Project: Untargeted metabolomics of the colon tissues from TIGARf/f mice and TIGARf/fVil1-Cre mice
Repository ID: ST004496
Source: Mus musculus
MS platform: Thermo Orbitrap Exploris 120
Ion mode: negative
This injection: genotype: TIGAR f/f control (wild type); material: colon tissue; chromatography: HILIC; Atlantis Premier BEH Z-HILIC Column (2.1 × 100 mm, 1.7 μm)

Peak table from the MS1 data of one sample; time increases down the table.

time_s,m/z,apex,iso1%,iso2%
264,161.0455,5.9e5,-,-
264,259.0911,4.3e5,-,-
264,135.0299,2.9e6,-,-
264,129.0194,1.9e6,-,-
264,142.9986,8.9e5,-,-
264,99.0088,8.3e5,-,-
264,149.0455,5.3e5,-,-
264,215.0649,3.6e5,-,-
264,159.0024,3.5e5,-,-
265,239.0772,1.1e6,9,-
265,402.0366,3.8e5,-,-
265,228.0643,3.5e5,-,-
265,177.0405,9.6e5,-,-
265,376.1178,7.1e5,14,-
265,254.0881,4.8e5,-,-
265,320.0340,4.5e5,-,-
265,147.0299,1.2e6,-,-
265,75.0088,1.1e6,-,-
265,190.0357,1.0e6,-,-
265,102.0197,6.2e5,-,-
265,189.0880,3.8e5,-,-
266,156.0279,2.2e6,6,-
266,85.0295,1.6e6,-,-
266,99.0087,1.2e6,8,-
266,171.0387,8.7e5,-,-
266,177.0290,2.6e6,-,-
266,112.0517,2.4e6,-,-
266,280.0286,4.6e5,-,-
266,186.0408,3.8e5,-,-
266,175.0194,1.8e6,-,-
266,260.0024,6.3e5,-,-
266,101.0244,2.3e6,-,-
267,173.0091,3.4e6,-,-
267,127.0513,3.4e6,-,-
267,234.9915,1.3e6,-,-
267,174.0171,8.7e5,-,-
267,187.0976,7.5e5,-,-
267,112.9881,7.3e5,-,-
267,219.0318,6.6e5,-,-
267,254.0154,5.4e5,-,-
267,253.0021,4.6e5,-,-
267,85.0295,2.9e6,-,-
267,191.0197,2.2e6,-,-
267,111.0088,7.0e5,-,-
267,131.0350,6.4e5,-,-
267,129.0194,3.1e6,-,-
267,99.0088,1.8e6,-,-
267,83.0138,1.1e6,-,-
267,88.0121,6.5e5,-,-
268,203.0866,2.3e6,-,-
268,72.9931,1.7e6,-,-
268,103.0037,1.3e6,-,-
268,163.0249,8.1e5,-,-
268,236.0048,3.3e5,-,-
268,242.0758,1.3e6,-,-
268,201.0710,1.3e6,20,-
268,422.1774,3.3e5,-,-
268,201.0212,7.3e5,-,-
269,127.0037,2.0e6,-,-
269,226.9965,5.0e5,-,-
269,620.3097,4.8e5,-,-
269,157.0142,4.4e5,-,-
269,133.0143,8.5e5,-,-
269,521.9832,5.6e5,-,-
269,541.0899,4.8e5,-,-
269,389.0123,4.7e5,-,-
269,395.0203,3.6e5,-,-
269,373.0383,2.4e6,17,-
269,358.0458,8.2e5,38,62
269,152.9959,4.6e5,-,-
269,179.0560,2.0e6,-,-
269,211.0013,4.4e5,-,-
269,620.8114,3.8e5,-,-
270,343.0753,1.9e6,16,-
270,261.0075,3.7e5,-,-
270,146.0652,3.2e6,-,-
270,667.2201,3.7e5,-,-
270,168.9893,1.1e6,-,-
270,247.1300,3.7e5,-,-
271,481.1637,1.1e6,22,-
271,329.0870,9.3e5,12,-
271,649.2149,4.8e5,-,-
271,128.0353,3.2e6,6,-
271,112.0517,2.5e6,-,-
271,227.0649,2.3e6,9,-
271,109.0408,2.1e6,-,-
271,395.1156,5.2e5,-,-
271,146.0590,5.1e5,-,-
271,101.0720,4.4e5,-,-
271,319.0783,4.0e5,-,-
271,73.0295,3.0e6,-,-
271,146.0653,2.6e6,13,-
271,257.0780,5.9e5,-,-
271,487.1778,3.9e5,-,-
271,563.1672,3.8e5,-,-
271,84.0455,3.7e5,-,-
272,117.0194,9.6e5,-,-
272,87.0088,1.8e6,-,-
272,167.0438,6.6e5,-,-
272,88.0404,3.6e6,-,-
272,89.0244,3.1e6,-,-
272,117.0194,1.1e6,-,-
272,146.9660,3.5e5,-,-
272,305.0231,3.3e5,-,-
273,321.0828,1.6e6,15,-
273,388.1092,6.4e5,-,-
273,171.0063,3.5e5,-,-
273,250.0180,3.4e5,-,-
273,471.1829,3.1e6,21,3
273,101.0244,1.3e6,-,-
273,166.0438,9.8e5,-,-
273,118.0510,9.8e5,-,-
273,322.1133,5.9e5,14,-
273,333.0916,5.7e5,12,-
273,131.0462,1.2e6,-,-
273,115.0037,2.0e6,-,-
273,402.1643,1.5e6,12,-
273,223.0200,3.7e5,-,-
274,75.0088,1.7e6,-,-
274,113.0357,1.0e6,-,-
274,201.0881,4.1e5,-,-
274,444.1719,3.8e5,-,-
274,168.0431,9.8e5,-,-
274,89.0244,3.6e6,-,-
274,135.0299,2.3e6,7,-
274,103.0037,1.1e6,-,-
274,104.0353,8.1e5,-,-
274,737.2257,5.2e5,27,-
274,286.1021,3.8e5,-,-
275,168.9893,1.2e6,-,-
275,168.0778,1.1e6,-,-
275,457.1672,1.0e6,24,-
275,156.9909,4.2e5,-,-
275,112.0517,2.1e6,-,-
275,299.0972,1.5e6,13,-
275,133.0143,1.1e6,-,-
275,173.0931,5.9e5,12,-
275,142.0203,5.2e5,-,-
275,135.0299,2.5e6,-,-
275,305.1355,1.7e6,18,-
275,118.0510,1.6e6,4,-
275,171.0064,1.4e6,-,-
275,277.1405,1.1e6,12,-
275,216.0238,7.3e5,-,-
275,348.0865,8.5e5,14,-
275,430.1563,6.9e5,-,-
275,272.0445,4.8e5,-,-
276,398.1193,2.4e6,13,4
276,655.2226,1.8e6,20,-
276,912.3252,1.0e6,-,-
276,213.0492,4.5e5,-,-
276,95.0251,1.3e6,-,-
276,103.0037,1.2e6,-,-
276,115.0037,8.8e5,-,-
276,78.9582,5.4e5,-,-
276,520.1226,4.0e5,-,-
276,105.0194,3.5e5,-,-
276,191.0197,3.1e6,-,-
276,272.0864,1.6e6,10,-
276,133.0143,1.4e6,-,-
276,245.0756,5.8e5,-,-
276,155.0656,5.2e5,-,-
276,175.0724,3.4e5,-,-
276,171.0064,1.8e6,-,-
276,299.1015,1.6e6,-,-
276,78.9590,1.6e6,-,-
276,319.0912,1.5e6,11,-
276,152.9959,1.5e6,-,-
276,168.9893,1.0e6,-,-
276,245.1143,7.7e5,-,-
276,70.0298,7.1e5,-,-
276,770.3010,4.2e5,-,-
276,832.3016,3.8e5,60,-
276,913.3282,3.3e5,-,-
277,202.0788,3.2e6,14,-
277,147.0299,3.2e6,-,-
277,168.0431,1.7e6,-,-
277,302.1011,4.9e5,-,-
277,203.0866,1.8e6,-,-
277,428.1088,1.2e6,-,-
277,257.0431,1.1e6,-,-
277,243.0769,8.0e5,-,-
277,189.0880,6.4e5,-,-
277,671.1965,5.2e5,-,-
277,499.1825,5.1e5,-,-
277,645.2519,5.0e5,-,-
277,902.3543,3.9e5,28,-
277,111.0200,3.6e5,-,-
277,201.0710,8.8e5,22,29
277,875.3437,5.4e5,38,-
277,274.0448,3.7e5,-,-
277,87.0087,2.5e6,-,-
277,784.1497,1.0e6,38,-
277,200.0563,5.7e5,-,-
277,448.1222,4.5e5,-,-
278,195.0510,3.5e6,-,-
278,72.0091,1.2e6,-,-
278,102.0561,1.1e6,-,-
278,618.2410,6.2e5,-,-
278,99.0088,1.4e6,-,-
278,189.0128,1.1e6,-,-
278,362.1408,9.2e5,22,-
278,281.0867,1.0e6,-,-
278,83.0138,8.4e5,-,-
278,134.0472,4.6e5,-,-
278,247.0338,3.7e5,-,-
279,200.0564,1.1e6,-,-
279,111.0088,1.1e6,-,-
279,96.9696,4.6e5,-,-
279,187.1088,4.6e5,-,-
279,189.0129,1.7e6,-,-
279,99.0088,1.7e6,-,-
279,186.0384,8.4e5,-,-
279,230.1146,7.6e5,-,-
279,292.0651,3.8e5,-,-
279,226.0333,3.3e5,-,-
279,168.9893,8.8e5,-,-
279,307.0672,6.5e5,-,-
279,256.0439,8.2e5,11,-
280,89.0244,3.1e6,-,-
280,83.0138,1.4e6,-,-
280,134.0473,3.5e5,-,-
280,75.0088,1.0e6,-,-
280,96.9696,6.1e5,-,-
280,446.1511,3.5e5,-,-
280,83.0138,1.6e6,-,-
280,168.9894,9.5e5,-,-
280,101.0244,3.4e6,-,-
281,117.0194,1.0e6,-,-
281,130.0227,9.9e5,-,-
281,135.0303,7.6e5,-,-
282,175.0248,7.8e5,-,-
282,119.0350,1.8e6,6,-
282,148.0333,1.4e6,-,-
282,168.9894,1.0e6,-,-
282,162.0489,7.7e5,-,-
282,533.1359,3.6e5,-,-
282,113.0357,5.1e5,-,-
283,74.0248,3.1e6,-,-
283,170.0459,1.3e6,-,-
283,404.1041,8.3e5,22,-
283,423.5708,7.8e5,27,-
283,253.0565,7.3e5,-,-
283,390.1013,5.9e5,-,-
283,72.9931,5.0e5,-,-
283,98.0611,4.2e5,-,-
283,330.0807,3.7e5,-,-
283,408.1620,5.3e5,18,-
283,291.0915,4.0e5,-,-
283,75.0088,3.1e6,-,-
283,117.0194,3.0e6,-,-
283,154.0622,2.5e6,-,-
283,119.0350,2.4e6,-,-
283,124.0074,7.8e5,-,-
283,102.0278,5.2e5,-,-
283,442.0168,3.7e5,-,-
283,148.0332,1.9e6,-,-
283,103.0037,1.6e6,-,-
283,135.0299,1.1e6,-,-
283,220.0827,8.5e5,-,-
283,149.0342,4.1e5,-,-
283,134.0472,3.9e5,-,-
283,84.0172,3.6e5,-,-
284,159.0299,1.5e6,14,-
284,73.0295,1.4e6,6,-
284,201.0710,6.0e5,24,-
284,367.1048,5.4e5,-,-
284,305.0231,3.8e5,-,-
284,169.0118,3.4e5,-,-
284,195.0510,3.0e6,-,-
284,215.0328,1.5e6,-,-
284,177.0405,1.5e6,9,-
284,203.0866,1.2e6,-,-
284,125.0244,1.2e6,-,-
284,222.0619,7.0e5,-,-
284,97.0295,5.8e5,-,-
284,230.9969,4.0e5,-,-
284,117.0194,3.4e6,7,-
284,290.0882,2.4e6,-,-
284,202.0788,2.2e6,15,-
284,225.0616,1.0e6,-,-
284,217.0299,6.7e5,-,-
284,173.0091,6.6e5,-,-
284,209.0303,5.8e5,-,-
284,130.9986,5.7e5,-,-
284,113.0244,4.2e5,-,-
285,193.0353,3.6e5,-,-
285,214.0486,1.7e6,-,-
285,145.0143,6.1e5,-,-
285,217.0030,3.8e5,-,-
285,141.0179,3.1e6,-,-
285,281.0279,1.1e6,14,9
285,134.0472,4.1e5,-,-
286,277.0565,1.1e6,-,-
286,405.0283,4.9e5,-,-
286,88.0404,2.7e6,-,-
286,343.0277,5.5e5,-,-
286,213.9969,6.7e5,-,-
286,141.0173,3.6e6,-,-
286,112.0517,1.8e6,-,-
286,275.9973,4.9e5,-,-
286,146.9660,4.9e5,-,-
286,183.0299,4.3e5,12,-
286,251.0174,3.7e5,12,-
287,234.9837,4.3e5,-,-
287,83.0138,1.2e6,-,-
287,183.9863,9.8e5,5,-
288,116.0717,4.3e5,-,-
288,74.0248,1.0e6,-,-
288,347.1025,4.1e5,-,-
289,417.5709,1.3e6,33,-
289,134.0473,3.7e5,-,-
290,89.0244,2.7e6,-,-
290,88.0404,2.4e6,-,-
290,258.9918,6.1e5,10,5
291,274.1773,1.1e6,14,-
291,321.1304,5.8e5,13,-
291,280.0286,4.3e5,-,-
291,154.0622,9.2e5,-,-
291,161.0455,7.9e5,-,-
291,320.0922,7.8e5,12,5
291,264.1089,5.5e5,14,-
292,141.0170,3.5e6,-,-
292,87.0088,2.4e6,-,-
292,168.9894,1.0e6,-,-
292,83.0138,7.5e5,-,-
292,74.0248,8.7e5,-,-
293,87.0088,1.8e6,-,-
293,154.0622,8.8e5,-,-
293,87.0451,6.7e5,5,-
293,161.0456,5.3e5,-,-
293,89.0244,2.3e6,-,-
293,131.0350,1.6e6,6,2
293,143.9915,3.7e5,-,-
293,87.0452,5.4e5,7,-
293,88.0404,2.2e6,-,-
294,174.0884,1.2e6,-,-
294,87.0088,1.2e6,-,-
294,154.0622,8.1e5,-,-
294,85.0295,4.5e5,-,-
295,337.0778,8.9e5,13,2
295,542.0695,4.4e5,20,-
295,141.0170,3.4e6,-,-
295,88.0404,2.1e6,-,-
295,168.9894,9.9e5,-,-
295,154.0622,8.7e5,-,-
296,174.0884,2.6e6,7,-
296,256.0915,7.5e5,9,-
296,112.0517,1.7e6,-,-
296,74.0247,8.5e5,-,-
296,83.0251,6.7e5,-,-
296,200.0564,1.7e6,-,-
296,259.0660,9.8e5,6,-
296,371.1656,3.5e5,-,-
297,298.0238,2.1e6,-,-
297,378.1038,9.2e5,19,7
297,131.0350,3.1e6,6,1
297,378.0972,2.6e6,14,6
297,87.0451,1.2e6,5,-
297,101.0244,7.5e5,-,-
297,400.0792,3.5e5,18,-
298,594.0621,1.2e6,19,5
298,154.0622,7.2e5,-,-
298,243.0275,4.5e5,-,-
299,146.9660,1.5e6,-,-
299,134.0472,4.0e5,-,-
299,116.9286,4.0e5,-,-
299,201.0255,6.9e5,-,-
300,154.0622,6.9e5,-,-
300,83.0251,6.7e5,-,-
300,168.9894,1.1e6,-,-
301,99.0088,5.9e5,-,-
301,299.0263,3.0e6,7,2
301,185.0567,1.1e6,-,-
301,168.9893,1.0e6,-,-
301,89.0244,2.7e6,-,-
301,362.0852,3.5e5,-,-
301,215.0456,3.4e5,-,-
302,140.0118,3.0e6,-,-
302,179.0561,1.8e6,-,-
302,147.0299,1.4e6,-,-
302,418.0922,1.0e6,19,-
302,145.0507,3.7e5,-,-
302,200.0565,3.1e6,10,-
302,185.0568,1.9e6,10,-
302,133.0143,1.4e6,4,-
302,101.0244,1.1e6,-,-
302,158.0459,8.8e5,12,-
302,74.0247,8.5e5,-,-
302,246.0442,5.9e5,12,-
302,167.0462,4.6e5,13,-
302,260.0888,4.3e5,-,-
302,114.0561,1.6e6,6,-
302,168.9894,1.1e6,-,-
302,925.1619,5.0e5,22,-
302,533.0894,5.0e5,15,-
303,152.9959,2.6e6,5,-
303,313.9739,1.4e6,12,-
303,467.0601,1.1e6,-,-
303,111.0088,6.1e5,9,-
